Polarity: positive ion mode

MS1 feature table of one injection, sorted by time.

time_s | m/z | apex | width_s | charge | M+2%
1061 | 102.096 | 1.3e1 | 3 | - | -
1061 | 582.593 | 6.0e1 | 14 | - | -
1061 | 554.554 | 5.4e1 | 7 | - | -
1061 | 579.567 | 5.2e1 | 16 | - | -
1061 | 524.510 | 4.8e1 | 8 | - | -
1061 | 672.629 | 4.4e1 | 8 | - | -
1061 | 628.585 | 4.2e1 | 9 | - | -
1061 | 599.535 | 3.8e1 | 5 | - | -
1061 | 603.565 | 3.8e1 | 8 | - | -
1061 | 659.616 | 3.7e1 | 3 | - | -
1061 | 698.655 | 3.0e1 | 3 | - | -
1061 | 665.684 | 2.6e1 | 4 | - | -
1061 | 725.705 | 1.2e1 | 5 | - | -
1062 | 646.618 | 6.2e1 | 15 | - | -
1062 | 536.512 | 5.2e1 | 5 | - | -
1062 | 660.639 | 5.1e1 | 6 | - | -
1062 | 562.536 | 4.6e1 | 10 | - | -
1062 | 575.530 | 4.4e1 | 6 | - | -
1062 | 522.500 | 4.3e1 | 5 | - | -
1062 | 603.557 | 4.2e1 | 7 | - | -
1062 | 607.603 | 4.0e1 | 9 | - | -
1062 | 661.621 | 3.7e1 | 7 | - | -
1062 | 505.454 | 3.2e1 | 4 | - | -
1062 | 498.485 | 2.4e1 | 5 | - | -
1062 | 747.730 | 2.1e1 | 6 | - | -
1062 | 136.025 | 2.0e1 | 7 | - | -
1062 | 618.600 | 6.0e1 | 9 | - | -
1062 | 534.499 | 4.5e1 | 15 | - | -
1062 | 547.499 | 4.4e1 | 9 | - | -
1062 | 690.685 | 4.2e1 | 3 | - | -
1062 | 537.524 | 3.9e1 | 6 | - | -
1062 | 526.536 | 3.6e1 | 6 | - | -
1062 | 710.664 | 2.2e1 | 6 | - | -
1062 | 726.694 | 1.7e1 | 4 | - | -
1062 | 515.432 | 1.7e1 | 5 | - | -
1062 | 197.980 | 1.1e1 | 5 | - | -
1063 | 630.601 | 5.1e1 | 5 | - | -
1063 | 551.540 | 3.9e1 | 6 | - | -
1063 | 642.584 | 3.2e1 | 3 | - | -
1063 | 745.732 | 1.5e1 | 6 | - | -
1063 | 552.546 | 6.3e1 | 11 | - | -
1063 | 581.570 | 4.8e1 | 5 | - | -
1063 | 666.689 | 3.5e1 | 5 | - | -
1063 | 559.500 | 3.0e1 | 5 | - | -
1063 | 663.657 | 3.0e1 | 4 | - | -
1063 | 529.450 | 2.4e1 | 12 | - | -
1063 | 542.572 | 1.9e1 | 3 | - | -
1064 | 550.533 | 5.1e1 | 6 | - | -
1064 | 644.598 | 5.0e1 | 7 | - | -
1064 | 587.503 | 4.5e1 | 4 | - | -
1064 | 574.535 | 3.9e1 | 9 | - | -
1064 | 531.466 | 2.8e1 | 4 | - | -
1064 | 124.088 | 1.2e1 | 6 | - | -
1064 | 576.548 | 5.8e1 | 16 | - | -
1064 | 658.614 | 4.5e1 | 4 | - | -
1064 | 652.670 | 4.1e1 | 6 | - | -
1064 | 595.597 | 3.6e1 | 4 | - | -
1064 | 730.726 | 2.5e1 | 5 | - | -
1064 | 570.602 | 2.3e1 | 7 | - | -
1064 | 504.457 | 2.1e1 | 5 | - | -
1065 | 538.533 | 6.3e1 | 19 | 1 | -
1065 | 650.654 | 5.8e1 | 8 | - | -
1065 | 588.547 | 5.0e1 | 4 | - | -
1065 | 563.525 | 4.8e1 | 9 | - | -
1065 | 660.649 | 4.2e1 | 6 | - | -
1065 | 611.627 | 3.5e1 | 9 | - | -
1065 | 506.471 | 2.3e1 | 6 | - | -
1065 | 479.422 | 2.1e1 | 8 | - | -
1065 | 668.612 | 1.9e1 | 3 | - | -
1065 | 653.589 | 1.7e1 | 5 | - | -
1065 | 391.296 | 1.6e1 | 5 | - | -
1065 | 596.609 | 6.0e1 | 8 | - | -
1065 | 630.586 | 4.9e1 | 4 | - | -
1065 | 674.657 | 4.8e1 | 4 | - | -
1065 | 535.487 | 3.9e1 | 4 | - | -
1065 | 686.656 | 3.7e1 | 3 | - | -
1065 | 599.523 | 2.4e1 | 3 | - | -
1065 | 495.469 | 2.0e1 | 8 | - | -
1065 | 758.746 | 1.5e1 | 6 | - | -
1065 | 107.970 | 1.2e1 | 4 | - | -
1066 | 621.606 | 4.6e1 | 4 | - | -
1066 | 540.542 | 4.2e1 | 4 | - | -
1066 | 549.511 | 3.8e1 | 4 | - | -
1066 | 649.655 | 3.4e1 | 5 | - | -
1066 | 586.539 | 3.2e1 | 4 | - | -
1066 | 413.276 | 2.8e1 | 3 | - | -
1066 | 643.596 | 2.1e1 | 4 | - | -
1066 | 492.461 | 2.0e1 | 4 | - | -
1066 | 743.734 | 1.8e1 | 4 | - | -
1066 | 646.626 | 4.9e1 | 10 | - | -
1066 | 658.632 | 4.3e1 | 7 | - | -
1066 | 523.502 | 3.3e1 | 11 | - | -
1066 | 273.173 | 3.2e1 | 4 | - | -
1066 | 629.572 | 2.7e1 | 4 | - | -
1066 | 129.989 | 2.2e1 | 3 | - | -
1066 | 528.548 | 2.2e1 | 3 | - | -
1066 | 487.394 | 1.5e1 | 3 | - | -
1066 | 464.416 | 1.4e1 | 5 | - | -
1067 | 561.515 | 3.3e1 | 12 | - | -
1068 | 688.680 | 3.7e1 | 3 | - | -
1068 | 532.493 | 2.5e1 | 4 | - | -
1068 | 480.444 | 2.2e1 | 2 | - | -
1069 | 667.663 | 2.0e1 | 5 | - | -
1069 | 107.963 | 3.1e1 | 2 | - | -
1069 | 109.520 | 2.8e1 | 3 | - | -
1071 | 112.962 | 5.1e1 | 16 | - | -
1071 | 230.883 | 2.4e1 | 4 | - | -
1071 | 263.876 | 2.1e1 | 4 | - | -
1071 | 108.967 | 1.9e1 | 6 | - | -
1072 | 156.970 | 3.5e1 | 3 | - | -
1072 | 214.894 | 1.5e1 | 5 | - | -
1072 | 530.671 | 1.3e1 | 4 | - | -
1073 | 239.894 | 5.9e1 | 6 | - | -
1073 | 254.917 | 5.1e1 | 4 | - | -
1073 | 313.822 | 4.5e1 | 5 | - | -
1073 | 370.838 | 3.7e1 | 5 | - | -
1073 | 526.707 | 1.4e1 | 4 | - | -
1073 | 558.693 | 1.4e1 | 3 | - | -
1073 | 518.727 | 1.4e1 | 4 | - | -
1073 | 412.753 | 1.3e1 | 5 | - | -
1073 | 353.841 | 3.1e1 | 3 | - | -
1073 | 534.642 | 1.3e1 | 3 | - | -
1074 | 274.864 | 5.1e1 | 2 | - | -
1074 | 293.856 | 3.8e1 | 5 | - | -
1074 | 253.911 | 3.5e1 | 4 | - | -
1074 | 133.932 | 3.1e1 | 4 | - | -
1074 | 430.738 | 1.7e1 | 4 | - | -
1074 | 215.900 | 1.3e1 | 4 | - | -
1074 | 434.720 | 2.3e1 | 5 | - | -
1075 | 130.011 | 1.7e1 | 7 | - | -
1075 | 406.793 | 1.5e1 | 3 | - | -
1076 | 261.885 | 1.7e1 | 4 | - | -
1076 | 185.991 | 4.7e1 | 6 | - | -
1076 | 156.004 | 2.7e1 | 3 | - | -
1076 | 117.937 | 1.8e1 | 6 | - | -
1077 | 291.871 | 1.3e1 | 4 | - | -
1077 | 146.973 | 2.5e1 | 4 | - | -
1077 | 148.474 | 1.3e1 | 6 | - | -
1078 | 453.793 | 6.2e1 | 8 | - | -
1078 | 169.982 | 4.8e1 | 7 | - | -
1078 | 138.997 | 2.1e1 | 4 | - | -
1078 | 213.896 | 1.9e1 | 4 | - | -
1078 | 127.972 | 1.3e1 | 4 | - | -
1078 | 185.988 | 5.6e1 | 14 | - | -
1078 | 406.797 | 2.5e1 | 10 | - | -
1078 | 404.801 | 1.6e1 | 5 | - | -
1079 | 171.995 | 4.9e1 | 11 | - | -
1079 | 110.522 | 2.9e1 | 11 | - | -
1079 | 256.893 | 2.5e1 | 9 | - | -
1079 | 126.963 | 2.1e1 | 6 | - | -
1079 | 109.023 | 2.0e1 | 13 | - | -
1079 | 509.733 | 1.7e1 | 4 | - | -
1080 | 453.783 | 5.4e1 | 4 | - | -
1080 | 156.970 | 3.3e1 | 7 | - | -
1080 | 480.727 | 3.2e1 | 16 | - | -
1080 | 597.655 | 1.7e1 | 8 | - | -
1080 | 304.897 | 4.2e1 | 14 | - | -
1080 | 136.463 | 1.6e1 | 12 | - | -
1080 | 127.458 | 1.3e1 | 11 | - | -
1081 | 238.372 | 1.5e1 | 11 | - | -
1081 | 180.993 | 1.2e1 | 5 | - | -
1081 | 144.983 | 2.6e1 | 6 | - | -
1081 | 131.975 | 2.3e1 | 13 | - | -
1082 | 115.971 | 3.0e1 | 5 | - | -
1083 | 276.900 | 3.3e1 | 9 | - | -
1083 | 361.793 | 1.5e1 | 4 | - | -
1083 | 129.962 | 1.4e1 | 3 | - | -
1084 | 305.906 | 2.1e1 | 3 | - | -
1084 | 136.465 | 1.1e1 | 5 | - | -
1084 | 149.958 | 2.5e1 | 3 | - | -
1084 | 299.915 | 1.6e1 | 5 | - | -
1085 | 259.895 | 5.2e1 | 9 | - | -
1085 | 270.886 | 1.5e1 | 8 | - | -
1085 | 294.863 | 1.1e1 | 3 | - | -
1086 | 115.969 | 4.0e1 | 16 | - | -
1086 | 114.969 | 6.5e1 | 11 | - | -
1086 | 581.655 | 1.2e1 | 5 | - | -
1087 | 145.934 | 3.4e1 | 6 | - | -
1087 | 248.876 | 1.6e1 | 6 | - | -
1087 | 494.800 | 1.2e1 | 4 | - | -
1087 | 318.800 | 3.4e1 | 11 | - | -
1089 | 263.871 | 4.4e1 | 8 | - | -
1089 | 112.961 | 2.5e1 | 10 | - | -
1089 | 100.510 | 2.2e1 | 12 | - | -
1089 | 364.800 | 1.6e1 | 4 | - | -
1089 | 146.976 | 1.1e1 | 3 | - | -
1090 | 102.089 | 1.4e1 | 3 | - | -
1090 | 117.941 | 2.2e1 | 4 | - | -
1091 | 185.923 | 1.4e1 | 5 | - | -
1091 | 259.890 | 3.1e1 | 5 | - | -
1091 | 149.958 | 1.9e1 | 11 | - | -
1091 | 414.751 | 1.2e1 | 9 | - | -
1092 | 144.985 | 1.4e1 | 5 | - | -
1092 | 217.861 | 1.2e1 | 8 | - | -
1092 | 201.013 | 3.0e1 | 5 | - | -
1093 | 185.987 | 2.9e1 | 7 | - | -
1093 | 244.869 | 2.1e1 | 6 | - | -
1093 | 186.957 | 5.8e1 | 3 | - | -
1093 | 453.793 | 2.6e1 | 3 | - | -
1093 | 100.512 | 1.9e1 | 7 | - | -
1095 | 102.093 | 1.7e1 | 10 | - | -
1095 | 117.937 | 1.6e1 | 5 | - | -
1095 | 304.897 | 2.5e1 | 4 | - | -
1095 | 264.870 | 1.3e1 | 5 | - | -
1096 | 143.963 | 4.6e1 | 24 | - | -
1096 | 318.791 | 1.7e1 | 4 | - | -
1096 | 256.888 | 1.6e1 | 4 | - | -
1098 | 193.923 | 1.8e1 | 11 | - | -
1098 | 135.953 | 1.1e1 | 4 | - | -
1099 | 186.963 | 4.5e1 | 5 | 1 | -
1100 | 276.904 | 1.8e1 | 5 | - | -
1100 | 140.964 | 1.3e1 | 9 | - | -
1101 | 100.509 | 1.3e1 | 5 | - | -
1102 | 130.970 | 5.6e1 | 9 | - | -
1103 | 246.870 | 5.7e1 | 4 | - | -
1103 | 258.887 | 5.3e1 | 4 | - | -
1103 | 159.974 | 4.5e1 | 4 | - | -
1103 | 182.988 | 3.7e1 | 5 | - | -
1104 | 118.945 | 2.5e1 | 9 | - | -
1104 | 145.934 | 2.5e1 | 4 | - | -
1105 | 318.803 | 1.1e1 | 6 | - | -
1106 | 408.797 | 2.2e1 | 5 | - | -
1106 | 139.966 | 5.6e1 | 16 | - | -
1107 | 160.989 | 1.4e1 | 6 | - | -
1107 | 118.941 | 2.5e1 | 2 | - | -
1107 | 137.969 | 1.4e1 | 3 | - | -
1108 | 111.972 | 1.6e1 | 5 | - | -
1108 | 100.506 | 1.1e1 | 3 | - | -
1109 | 246.869 | 5.3e1 | 2 | - | -
1109 | 145.930 | 1.9e1 | 8 | - | -
1109 | 135.944 | 2.0e1 | 3 | - | -
1110 | 117.939 | 2.1e1 | 6 | - | -
1110 | 256.895 | 1.2e1 | 3 | - | -
1110 | 126.970 | 1.1e1 | 6 | - | -
1111 | 128.956 | 3.8e1 | 8 | - | -
1112 | 155.004 | 3.7e1 | 14 | - | -
1112 | 143.962 | 3.5e1 | 8 | - | -
1112 | 263.876 | 1.7e1 | 4 | - | -
1113 | 128.954 | 3.8e1 | 23 | - | -
1113 | 135.946 | 1.8e1 | 5 | - | -
1113 | 102.092 | 1.8e1 | 7 | - | -
1113 | 112.962 | 1.3e1 | 8 | - | -
1115 | 186.960 | 3.1e1 | 7 | - | -
1115 | 114.973 | 1.5e1 | 3 | - | -
1115 | 184.988 | 1.1e1 | 4 | - | -
1118 | 185.988 | 1.7e1 | 11 | - | -
1118 | 146.938 | 2.0e1 | 6 | - | -
1118 | 408.796 | 1.7e1 | 4 | - | -
1120 | 100.934 | 1.4e1 | 5 | - | -
1120 | 186.959 | 2.5e1 | 12 | - | -
1120 | 160.993 | 1.3e1 | 7 | - | -
1121 | 159.973 | 2.6e1 | 6 | - | -
1121 | 135.949 | 2.5e1 | 5 | - | -
1121 | 263.867 | 1.8e1 | 4 | - | -
1121 | 112.962 | 1.2e1 | 5 | - | -
1122 | 118.945 | 4.8e1 | 20 | - | -
1124 | 114.972 | 1.8e1 | 6 | - | -
1124 | 201.015 | 1.1e1 | 6 | - | -
1125 | 246.867 | 2.7e1 | 2 | - | -
1128 | 158.964 | 5.2e1 | 5 | - | -
1129 | 158.968 | 5.5e1 | 7 | - | -
1129 | 107.951 | 1.1e1 | 4 | - | -
1131 | 143.963 | 3.6e1 | 6 | - | -
1131 | 258.896 | 2.2e1 | 3 | - | -
1131 | 303.897 | 1.2e1 | 13 | - | -
1134 | 159.974 | 1.8e1 | 8 | - | -
1135 | 408.791 | 1.5e1 | 4 | - | -
1136 | 128.951 | 3.0e1 | 7 | - | -
1136 | 145.936 | 3.5e1 | 9 | - | -
1136 | 107.956 | 1.4e1 | 6 | - | -
1137 | 135.948 | 3.1e1 | 16 | - | -
1138 | 158.964 | 5.4e1 | 4 | - | -
1138 | 117.938 | 3.4e1 | 29 | - | -
1138 | 143.960 | 2.7e1 | 3 | - | -
1138 | 155.010 | 2.5e1 | 6 | - | -
1138 | 145.933 | 3.3e1 | 9 | - | -
1139 | 163.941 | 1.5e1 | 4 | - | -
1139 | 186.961 | 2.2e1 | 9 | - | -
1140 | 128.959 | 2.4e1 | 2 | - | -
1140 | 159.966 | 1.3e1 | 4 | - | -
1141 | 113.967 | 6.3e1 | 6 | - | -
1142 | 130.971 | 2.9e1 | 18 | - | -
1143 | 145.937 | 3.0e1 | 4 | - | -
1143 | 146.942 | 1.6e1 | 3 | - | -
1144 | 163.945 | 1.8e1 | 3 | - | -
1144 | 159.970 | 1.4e1 | 4 | - | -
1145 | 135.950 | 3.4e1 | 21 | - | -
1146 | 142.961 | 2.4e1 | 3 | - | -
1147 | 201.011 | 1.1e1 | 8 | - | -
1147 | 160.996 | 1.1e1 | 7 | - | -
1147 | 143.961 | 3.3e1 | 11 | - | -
1147 | 159.973 | 1.5e1 | 4 | - | -
1149 | 139.967 | 2.7e1 | 10 | - | -
1151 | 155.005 | 2.3e1 | 7 | - | -
1151 | 142.965 | 2.0e1 | 4 | - | -
1151 | 163.948 | 1.4e1 | 13 | - | -
1152 | 117.940 | 2.5e1 | 3 | - | -
1152 | 114.973 | 1.5e1 | 6 | - | -
1152 | 107.957 | 1.5e1 | 4 | - | -
1153 | 118.944 | 4.2e1 | 10 | - | -
1154 | 186.957 | 2.1e1 | 6 | - | -
1155 | 258.889 | 1.5e1 | 4 | - | -
1156 | 145.936 | 3.4e1 | 7 | - | -
1157 | 143.964 | 2.5e1 | 7 | - | -
1157 | 142.968 | 2.1e1 | 7 | - | -
1159 | 139.972 | 1.9e1 | 6 | - | -
1159 | 130.969 | 1.9e1 | 7 | - | -
1160 | 143.959 | 2.8e1 | 5 | - | -
1161 | 155.009 | 1.7e1 | 10 | - | -
1161 | 158.969 | 4.7e1 | 6 | - | -
1162 | 145.930 | 2.6e1 | 7 | - | -
1162 | 135.946 | 2.5e1 | 9 | - | -
1162 | 146.943 | 1.2e1 | 5 | - | -
1162 | 107.958 | 1.2e1 | 4 | - | -
1162 | 186.960 | 2.0e1 | 8 | - | -
1163 | 118.947 | 4.3e1 | 5 | - | -
1164 | 117.937 | 2.4e1 | 4 | - | -
1164 | 139.967 | 1.9e1 | 7 | - | -
1164 | 102.095 | 1.6e1 | 15 | - | -
